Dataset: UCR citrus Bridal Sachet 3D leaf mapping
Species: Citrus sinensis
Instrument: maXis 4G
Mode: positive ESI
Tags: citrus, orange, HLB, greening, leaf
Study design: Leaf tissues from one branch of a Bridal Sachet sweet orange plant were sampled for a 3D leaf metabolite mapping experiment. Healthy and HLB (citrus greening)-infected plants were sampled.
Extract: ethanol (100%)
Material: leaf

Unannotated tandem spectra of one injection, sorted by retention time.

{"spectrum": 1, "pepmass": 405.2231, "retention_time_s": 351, "mz": [84.9631,93.1156,149.0149,149.9696,150.9867,194.9469,210.0995,246.1213,277.0649,280.0907,287.1126,289.1396,313.0724,347.1585,367.1807,373.1043,378.1264,403.1424,405.2237], "intensity": [5,9,8,10,6,6,6,14,4,6,6,9,9,7,7,10,7,29,100]}

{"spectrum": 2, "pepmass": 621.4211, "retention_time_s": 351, "mz": [89.0587,189.0507,190.1223,221.1406,221.9922,229.1397,233.1936,259.9058,261.1004,267.9477,290.0315,360.0716,374.8113,380.9931,405.1046,418.0592,426.8205,428.9865,455.1425,457.8441,475.9991,483.0115,485.4714,491.1316,514.1448,520.9231,533.0072,563.0193,563.3739,564.5575,576.7670,583.0537,583.9730,603.1990,619.3067,621.4177], "intensity": [6,7,7,5,4,5,6,4,5,4,4,4,3,4,4,4,3,7,4,7,5,5,5,4,3,4,4,3,4,4,4,4,6,4,3,100]}

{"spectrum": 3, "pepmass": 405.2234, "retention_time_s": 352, "mz": [93.0709,95.0845,165.0167,180.1102,205.0322,235.0996,237.9920,250.0509,267.0738,297.0368,301.1112,301.9907,313.1583,325.0330,326.9961,346.8854,347.1859,365.1675,385.8331,388.0715,403.1386,403.2446,405.2234], "intensity": [7,7,10,11,10,12,6,8,6,9,14,5,13,5,9,9,7,8,7,10,36,6,100]}

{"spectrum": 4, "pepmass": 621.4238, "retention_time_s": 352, "mz": [89.0613,147.0852,193.0108,206.0379,233.0923,245.9225,246.0389,247.9333,285.1060,308.0915,311.7001,347.0412,377.0833,395.2344,405.8787,406.8936,410.1724,431.0791,441.0782,448.9493,466.9278,475.1005,512.0767,523.8510,526.5128,529.0483,535.1724,542.0705,557.9857,558.9349,568.4832,575.1574,603.2552,618.3776,619.3029,621.4175], "intensity": [8,9,8,6,6,9,6,7,8,8,5,6,6,5,6,5,9,8,5,9,6,8,6,6,7,7,7,5,5,6,9,6,7,5,6,100]}

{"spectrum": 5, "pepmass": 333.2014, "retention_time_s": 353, "mz": [130.9996,136.9366,145.0944,165.1128,166.9748,177.0548,193.0760,197.9705,199.1362,239.1603,250.8880,260.0582,275.0427,295.8935,315.0986,315.1859,321.1090,331.1111,331.1880,333.2024], "intensity": [6,12,12,5,7,12,9,16,11,9,8,10,11,9,6,14,13,9,8,100]}

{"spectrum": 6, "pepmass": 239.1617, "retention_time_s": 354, "mz": [105.0672,135.0283,149.0510,170.9991,181.1172,187.0355,198.8863,213.0607,221.1725,227.0195,233.0418,239.1589], "intensity": [8,13,9,10,8,10,6,6,9,4,20,100]}

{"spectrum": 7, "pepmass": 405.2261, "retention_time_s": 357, "mz": [119.0862,149.0645,165.0551,193.0146,205.0259,240.0390,261.0965,267.0576,275.0579,294.9813,301.0652,317.0335,319.0746,322.8722,329.1511,332.0514,332.9890,337.8325,339.2973,347.0755,347.7719,349.1970,351.2479,357.0569,362.0972,367.1613,371.1027,372.0970,373.0750,374.0977,375.0711,379.9710,390.0908,403.0277,403.1295,405.2243], "intensity": [5,4,10,4,4,5,4,4,4,4,5,3,5,4,5,5,3,5,3,3,4,4,3,5,3,4,4,5,5,9,20,3,8,4,7,100]}

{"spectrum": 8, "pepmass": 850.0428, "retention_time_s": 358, "mz": [147.0828,171.1076,204.0720,233.9778,247.9479,248.9144,263.8973,269.1243,299.9327,319.9297,319.9942,355.1878,360.9584,380.9597,384.2182,391.9414,408.9869,425.1808,442.1165,453.5216,505.3140,535.2983,573.1572,583.9646,584.0405,655.9891,665.7966,675.9513,675.9905,699.2997,808.0026,810.0128,822.7879,828.2767,830.2028,850.0519], "intensity": [9,11,11,7,10,7,13,13,8,15,10,7,10,10,9,8,8,10,11,10,14,9,10,8,9,10,10,8,9,7,100,18,11,8,8,12]}

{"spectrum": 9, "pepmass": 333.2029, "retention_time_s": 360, "mz": [84.9572,146.9917,149.0559,188.9771,201.1486,237.1465,270.8819,290.8947,300.0272,331.1740,331.2026,333.2020], "intensity": [6,7,9,5,8,6,4,5,7,4,11,100]}

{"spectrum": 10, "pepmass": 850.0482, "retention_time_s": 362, "mz": [183.9510,199.9470,202.0487,204.0601,208.1466,245.9359,247.9413,296.9170,317.9391,319.9271,328.9783,334.9869,359.0860,445.0777,463.0881,473.1605,477.0976,488.3107,508.2993,545.6993,563.3267,605.1938,622.1418,623.2020,666.8283,667.5775,686.3520,721.4919,770.1147,802.9400,808.0049,809.0016,833.1909,838.9415,846.5235,850.0583], "intensity": [8,7,10,8,7,22,14,11,7,7,10,11,8,11,14,8,12,7,8,8,9,9,7,8,9,7,7,9,8,7,100,18,7,8,7,7]}

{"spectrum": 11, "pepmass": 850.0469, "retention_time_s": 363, "mz": [132.9879,176.9831,221.9475,245.9305,250.9153,277.9305,285.1547,285.9180,319.9257,328.9602,340.9231,361.9422,373.1085,375.9681,397.9633,405.0532,520.9954,606.6240,613.6859,652.8607,656.0093,674.4491,675.9713,705.2422,757.4634,768.4378,784.9266,791.8851,808.0001,808.0649,808.9939,809.0735,810.0072,820.9141,825.0978,850.0446], "intensity": [8,13,9,15,9,8,10,10,11,10,8,9,13,10,11,10,12,11,11,10,23,8,8,8,11,9,10,14,100,10,19,9,23,9,12,11]}

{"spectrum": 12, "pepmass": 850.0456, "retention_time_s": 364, "mz": [226.9463,244.9249,244.9868,245.9172,248.9165,278.8719,359.0719,359.9413,385.1119,437.1885,458.4640,471.9665,475.8983,493.9593,495.0105,495.0782,529.8721,537.2407,576.1902,596.9333,629.2094,632.1609,663.9810,668.5523,675.9736,684.7768,687.4308,690.7458,717.9308,722.7475,742.0314,784.0475,787.3228,808.0078,808.4683,808.9932], "intensity": [8,10,10,9,11,11,10,15,11,10,11,13,8,11,13,9,8,7,10,8,10,11,10,8,9,9,10,10,8,8,14,16,7,100,11,17]}

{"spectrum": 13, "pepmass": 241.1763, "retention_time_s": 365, "mz": [81.0303,82.0327,117.0537,139.0715,142.0633,153.0885,154.0874,159.9658,178.0139,183.1353,225.0406,239.2566,241.1773], "intensity": [100,6,6,36,9,25,5,7,8,21,5,7,18]}

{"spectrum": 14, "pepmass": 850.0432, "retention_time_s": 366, "mz": [119.0834,185.1616,210.9183,237.9850,245.9355,359.9588,396.9616,415.2128,437.1899,438.1895,439.1914,543.9552,569.4390,583.3386,609.1177,808.0028,809.0025], "intensity": [7,4,7,6,7,4,8,5,100,22,7,6,4,5,6,30,5]}

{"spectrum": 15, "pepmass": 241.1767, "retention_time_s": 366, "mz": [81.0302,89.0591,95.0462,97.0304,139.0714,142.0592,151.0360,153.0877,159.9702,179.1039,183.1356,184.1372,225.1067,241.1790], "intensity": [100,5,5,5,30,32,4,30,4,5,24,5,4,14]}

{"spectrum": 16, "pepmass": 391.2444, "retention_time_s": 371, "mz": [150.0246,195.0141,213.1465,227.0508,232.8731,240.9707,248.9259,257.2279,269.1787,282.0949,285.0648,288.0636,289.0732,297.1017,300.0658,301.0263,312.1211,313.0620,316.0512,328.0899,331.0781,333.8573,341.0568,344.0510,346.1244,356.0965,357.0963,359.0697,374.0938,386.8427,389.1236,389.1924,391.2454], "intensity": [4,8,3,5,5,4,3,4,7,5,3,4,6,5,3,3,8,2,5,5,14,5,3,3,3,13,4,22,11,4,39,2,100]}

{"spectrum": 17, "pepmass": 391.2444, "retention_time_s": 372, "mz": [127.0665,133.0858,187.1129,251.1582,267.0586,268.0915,286.9555,289.0671,296.1444,299.9626,301.0343,307.0074,313.0704,314.0462,331.0840,331.9250,356.0889,359.0748,360.0820,374.0963,388.9996,389.1202,391.2451], "intensity": [11,7,10,6,5,5,7,10,11,7,8,6,6,4,17,8,10,11,10,5,9,100,59]}

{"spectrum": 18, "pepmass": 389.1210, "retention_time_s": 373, "mz": [89.0632,121.0540,130.9979,132.9843,166.0586,168.9965,221.0752,229.0511,230.9918,251.0823,258.0460,268.8291,274.0387,282.9985,285.0754,299.1505,307.0076,313.0404,313.0697,319.1724,319.8477,328.0849,329.0885,330.4004,331.0784,340.0597,341.0727,355.0739,356.0864,359.0743,372.2201,374.1018,382.0289,387.2080,387.2711,389.1260], "intensity": [11,8,7,6,11,6,9,10,13,10,7,5,5,11,6,7,7,7,6,5,8,6,7,8,33,6,9,7,13,22,6,19,7,5,11,100]}

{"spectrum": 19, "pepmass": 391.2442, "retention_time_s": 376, "mz": [118.9297,149.0366,201.1265,202.1095,225.0810,229.1442,238.0130,253.1657,263.1613,272.9225,285.1185,289.9721,292.8762,294.9568,299.0720,312.0861,313.0623,314.0890,315.0385,323.0715,328.0950,331.0797,340.0535,341.0554,343.0181,356.0861,356.1078,359.0868,361.0834,370.9924,373.0859,381.1960,388.9148,389.0796,389.1249,391.2399], "intensity": [9,10,10,10,10,12,12,7,7,10,11,9,11,7,16,9,8,7,8,13,8,15,7,12,7,15,13,9,9,13,8,8,8,13,100,96]}

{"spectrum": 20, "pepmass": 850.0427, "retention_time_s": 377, "mz": [145.0992,152.9978,162.0553,215.0600,222.1093,231.1353,245.9338,248.9195,256.9689,320.9193,375.1877,388.0029,391.2729,392.9554,432.2598,436.9723,460.9824,480.8638,555.3853,599.0151,612.7370,636.3758,655.9551,675.9854,697.0399,699.2339,737.7814,748.8518,799.3453,805.5390,807.9982,808.9977,810.9992,846.3810,846.5234,848.5204], "intensity": [12,9,7,8,11,11,26,8,8,17,7,10,11,7,13,7,11,8,9,8,8,8,7,10,10,9,7,8,7,9,100,23,9,8,8,7]}

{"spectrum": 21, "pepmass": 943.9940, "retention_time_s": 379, "mz": [165.0424,213.1325,220.8880,323.1190,374.1584,413.4285,423.0067,431.0377,439.6593,444.9042,461.7134,474.2043,497.7107,501.7574,508.8598,560.1800,588.3541,592.8592,596.7623,605.3644,629.0707,632.5745,674.1142,717.0190,751.0883,765.4667,770.9396,772.0132,801.0502,824.7506,834.7021,873.4279,876.0077,900.5387,914.8625,943.9929], "intensity": [6,8,7,8,9,7,8,6,9,7,5,9,8,7,5,8,10,8,6,5,7,5,12,6,7,6,5,6,5,12,10,9,5,7,9,100]}

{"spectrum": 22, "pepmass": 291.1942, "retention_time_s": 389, "mz": [81.0690,137.0970,143.0757,161.1001,162.9955,215.0204,217.0226,230.1536,243.0151,244.9864,247.1234,260.0371,263.1525,275.1979,280.2585,291.1919], "intensity": [9,15,6,9,8,5,7,7,10,12,7,12,7,24,10,100]}

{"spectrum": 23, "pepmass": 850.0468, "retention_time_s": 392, "mz": [204.1486,234.9633,247.9283,291.1815,299.9277,304.9378,324.8863,351.1627,357.0822,357.9482,359.9500,372.9344,403.0328,420.2323,491.0863,545.0733,565.1219,566.2292,592.3966,624.9889,678.7956,707.3521,721.8151,734.4870,749.8203,758.9599,803.4706,806.4655,806.7578,807.9414,808.0035,808.9742,809.9694,846.5020,846.5406,847.5109], "intensity": [11,12,10,10,10,11,13,9,11,14,10,11,13,9,10,11,9,14,13,10,12,11,12,19,9,11,10,10,9,19,100,28,10,12,21,14]}

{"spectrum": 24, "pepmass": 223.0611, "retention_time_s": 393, "mz": [84.9625,105.0345,135.0901,145.0652,149.0204,165.0379,166.1168,167.0210,186.0309,188.1506,190.9932,195.0350,196.9721,199.0001,203.0826,207.0106,207.0410,223.0613], "intensity": [17,9,13,15,27,13,15,10,34,13,13,21,12,23,13,23,10,100]}

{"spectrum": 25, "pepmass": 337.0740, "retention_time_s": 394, "mz": [149.1283,159.1346,187.0375,195.0363,199.1689,209.0139,224.0744,225.0450,226.0654,227.0377,227.0598,228.0259,229.0289,229.1560,246.9290,257.8675,266.9442,267.0035,268.0181,295.1144,297.0757,302.0650,303.0402,335.0668,335.2195,337.0738], "intensity": [2,3,5,5,3,3,4,5,2,5,2,2,4,3,3,2,2,3,2,2,3,7,2,5,5,100]}

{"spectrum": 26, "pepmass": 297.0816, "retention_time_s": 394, "mz": [91.0569,99.0793,115.0741,178.0119,189.0263,189.0912,191.0026,196.9726,206.9751,213.0422,215.1024,223.0275,224.0374,225.0407,227.0386,229.0026,234.1164,247.9056,248.9875,254.7340,257.0069,261.0679,265.0258,266.0021,266.9953,267.9988,268.9936,273.0268,279.7462,281.0518,282.0560,283.0294,284.0247,284.9957,285.0246,297.0840], "intensity": [11,5,7,6,5,8,14,6,6,6,5,13,5,52,11,8,8,5,15,6,5,5,9,6,70,14,17,7,7,34,17,100,12,5,12,8]}

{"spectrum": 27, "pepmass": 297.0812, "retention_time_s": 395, "mz": [91.0617,139.0719,183.0248,190.9986,197.9756,198.0110,207.0294,209.0063,211.0327,221.0058,221.1592,223.0217,225.0419,226.0446,227.0231,228.9993,241.0094,248.9881,250.8520,252.3051,262.9997,265.0188,266.0171,266.9989,268.0004,281.0548,282.0359,283.0299,284.0295,285.0259,294.0810], "intensity": [6,5,4,6,4,5,12,5,6,6,4,5,59,13,23,8,6,9,5,5,8,12,5,82,15,30,6,100,36,6,4]}

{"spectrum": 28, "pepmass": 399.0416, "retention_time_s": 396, "mz": [168.9853,185.0048,188.9672,189.0116,189.9693,206.9687,207.0382,216.8992,234.8891,237.1454,241.0260,242.0272,243.0148,244.0053,261.0127,263.1244,271.1335,311.1304,317.0232,319.0307,339.0658,340.9608,352.9660,353.0446,355.0135,357.0537,369.0491,371.0452,372.0621,373.0456,379.0115,389.0590,397.0825], "intensity": [14,12,12,9,9,11,9,12,14,6,24,12,16,8,9,10,10,13,11,11,10,12,5,10,10,9,7,100,18,20,9,24,13]}

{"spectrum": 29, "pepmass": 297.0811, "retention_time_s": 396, "mz": [107.0445,111.1127,121.0995,129.0871,182.9500,190.0966,191.9980,196.0402,207.0283,210.9960,216.9178,223.0297,223.2440,225.0418,226.0526,228.0178,229.0152,231.0038,238.9654,248.9863,253.1232,257.2454,265.0105,266.0280,266.9977,269.0821,277.2093,281.0551,282.0507,282.9511,283.0318,284.0260,285.0179,293.1326,295.1849,297.0847], "intensity": [7,7,12,5,9,7,5,7,7,7,7,6,6,47,11,6,8,7,8,5,7,5,30,6,59,7,6,35,30,6,100,13,7,8,13,24]}

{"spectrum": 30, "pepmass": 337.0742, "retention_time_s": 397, "mz": [101.0919,200.8920,203.0196,213.0067,223.0570,225.0609,226.0588,228.0495,268.9248,281.0813,299.0582,300.0670,312.9183,334.3492,337.0733], "intensity": [5,3,7,5,3,5,5,6,5,5,5,6,7,6,100]}

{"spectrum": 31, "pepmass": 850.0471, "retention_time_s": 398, "mz": [211.1342,236.0969,245.9330,247.9299,252.8593,262.1907,266.9113,299.1239,303.9345,304.9454,334.2109,388.9852,392.9023,425.3012,428.9853,432.9466,459.4537,500.9944,502.9497,505.2115,523.9711,534.7842,583.9623,646.7791,652.2241,657.7607,675.9934,687.0859,693.9901,769.2844,807.9348,807.9899,808.0524,808.9994,812.9428,847.5148], "intensity": [10,10,13,11,10,11,11,8,11,12,8,9,8,8,11,14,10,9,8,10,11,8,8,9,10,11,10,15,22,9,12,100,18,11,10,15]}

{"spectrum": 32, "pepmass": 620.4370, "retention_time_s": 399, "mz": [89.0606,129.0663,133.0872,149.0886,160.1181,175.0954,182.9669,210.1202,233.1853,236.1329,277.2148,279.1579,286.1193,299.1815,303.1170,324.9109,329.9703,335.1447,353.2126,411.0030,420.9453,422.8355,424.0250,425.0117,455.7846,459.2377,520.7288,522.7263,527.2013,570.9470,576.0970,593.2364,603.4115,604.4040,617.3772,620.4295], "intensity": [14,13,19,8,10,7,6,11,10,7,8,11,9,9,9,7,9,10,13,8,7,12,7,8,9,7,7,12,11,9,9,10,30,9,9,100]}

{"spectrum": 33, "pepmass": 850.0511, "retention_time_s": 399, "mz": [86.0966,169.0162,215.9728,233.9753,246.9221,256.1928,285.0997,285.1720,299.9308,319.9296,320.6977,335.1821,350.0982,359.9293,360.9245,367.1328,391.9180,446.2076,460.9651,462.0031,469.1773,512.4034,551.2399,559.3542,564.8537,595.2297,681.0782,687.3881,701.5711,705.1229,808.0074,809.0018,824.0520,845.5236,846.5157,847.4975], "intensity": [6,8,7,6,7,6,5,7,10,12,7,6,6,5,8,5,5,6,5,8,7,6,6,6,7,6,7,7,8,6,100,13,9,12,12,11]}

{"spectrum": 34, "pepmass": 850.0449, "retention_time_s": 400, "mz": [112.9979,125.9966,199.0256,245.9286,249.8991,253.0808,254.9645,265.9224,292.9262,420.9535,431.9366,434.9471,437.0191,439.9961,442.8189,450.7978,466.8723,502.9965,507.7329,523.9623,530.5894,571.1700,608.8341,642.4958,643.1959,645.0787,675.9883,705.1381,711.9471,722.9634,756.9238,759.9078,808.0078,809.0068,810.7694,847.4134], "intensity": [5,8,5,9,5,5,8,5,7,5,5,7,6,5,5,5,5,5,6,5,7,8,5,6,8,6,11,6,5,10,6,6,100,23,6,6]}

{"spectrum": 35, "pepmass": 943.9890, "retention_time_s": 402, "mz": [86.0943,91.0360,99.0629,231.1157,251.1177,283.0214,286.1006,291.9792,301.0883,339.9084,363.4389,381.0269,382.1377,425.1224,462.1641,475.2646,512.8141,515.2081,602.0356,602.6400,663.3657,702.6945,704.1490,762.9745,767.9387,787.8152,845.5229,872.5516,881.0701,882.0408,890.5740,894.4944,895.4715,923.9693,939.2629,943.9969], "intensity": [5,7,6,5,5,6,7,10,7,6,8,6,5,6,7,6,5,6,6,7,5,8,5,6,6,9,6,11,5,6,5,5,6,7,6,100]}

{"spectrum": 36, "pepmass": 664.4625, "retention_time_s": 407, "mz": [121.0628,147.0833,228.9725,233.1898,256.1709,259.0106,259.2076,279.1537,325.1686,326.0138,334.1584,345.9370,365.1441,367.1994,385.0786,395.1107,407.1577,416.2578,423.0478,435.4698,440.1317,459.7065,465.9970,486.0957,497.9293,508.8748,535.2856,537.0798,552.0018,574.2656,581.3336,585.3996,647.3793,647.4426,648.4429,664.4663], "intensity": [15,10,11,11,10,7,8,11,9,9,14,7,12,10,9,9,9,12,10,15,18,13,11,8,7,8,9,8,8,8,12,7,16,31,23,100]}

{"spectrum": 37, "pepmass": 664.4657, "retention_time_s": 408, "mz": [87.0381,89.0602,90.0615,133.0824,147.0400,156.0749,170.0292,177.1133,211.1314,235.1884,241.1253,260.8822,277.2207,279.1008,341.0233,361.2463,378.2006,400.8435,401.8625,402.8551,402.9702,427.2907,459.8981,513.5052,536.3345,545.8852,557.1362,570.8331,574.2714,609.9796,617.2641,619.9930,647.4386,648.4576,661.2298,664.4634], "intensity": [9,8,9,24,9,11,15,9,9,12,10,12,14,14,9,8,14,9,10,8,8,11,9,8,10,9,9,8,8,13,8,8,13,14,12,100]}

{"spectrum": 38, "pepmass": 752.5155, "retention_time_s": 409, "mz": [87.0362,89.0585,106.0704,133.0851,136.9190,147.0312,155.0644,164.9276,175.0999,225.0423,237.1326,243.1221,251.0925,303.2375,345.2030,365.2708,371.2259,379.2167,396.1641,407.1837,435.2696,463.2688,465.2359,476.1727,478.8326,479.4330,505.0039,521.6747,559.3784,610.0659,613.4965,718.9604,727.3499,735.4987,736.3123,752.5101], "intensity": [11,9,11,10,8,7,10,14,20,9,11,7,13,7,9,17,9,7,10,7,7,7,15,9,11,8,9,11,15,7,8,9,8,8,11,100]}

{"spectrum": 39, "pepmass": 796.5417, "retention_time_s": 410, "mz": [89.0611,107.0799,133.0804,171.0615,177.1106,185.0450,202.9046,209.1212,233.1896,260.9382,269.9568,275.0338,313.1313,331.1600,353.9153,378.9144,391.1341,428.3055,441.1525,453.3260,465.0985,465.2424,497.0749,533.2432,574.3914,617.4037,646.4256,662.1069,692.9999,729.0158,744.8922,779.4451,779.5133,789.5049,793.2089,796.5509], "intensity": [18,11,45,7,6,8,8,6,22,5,8,7,10,6,6,6,8,6,6,10,7,13,6,7,6,8,6,6,6,6,7,10,13,6,6,100]}

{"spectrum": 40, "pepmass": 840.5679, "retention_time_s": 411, "mz": [89.0605,133.0799,133.0967,170.0179,177.1030,219.1778,223.1484,225.0602,264.9902,329.1516,333.1586,363.0381,407.2664,423.2749,435.2065,440.2401,446.8131,471.3213,476.8541,485.2946,494.0278,503.0393,509.2686,549.2808,582.9828,625.2800,638.1721,679.6821,680.9741,696.9875,712.4191,751.8463,808.0128,823.5275,824.5447,840.5654], "intensity": [32,14,20,14,14,10,14,11,10,10,11,12,10,14,11,17,10,12,10,13,14,12,11,12,11,13,14,15,10,12,11,11,11,15,15,100]}
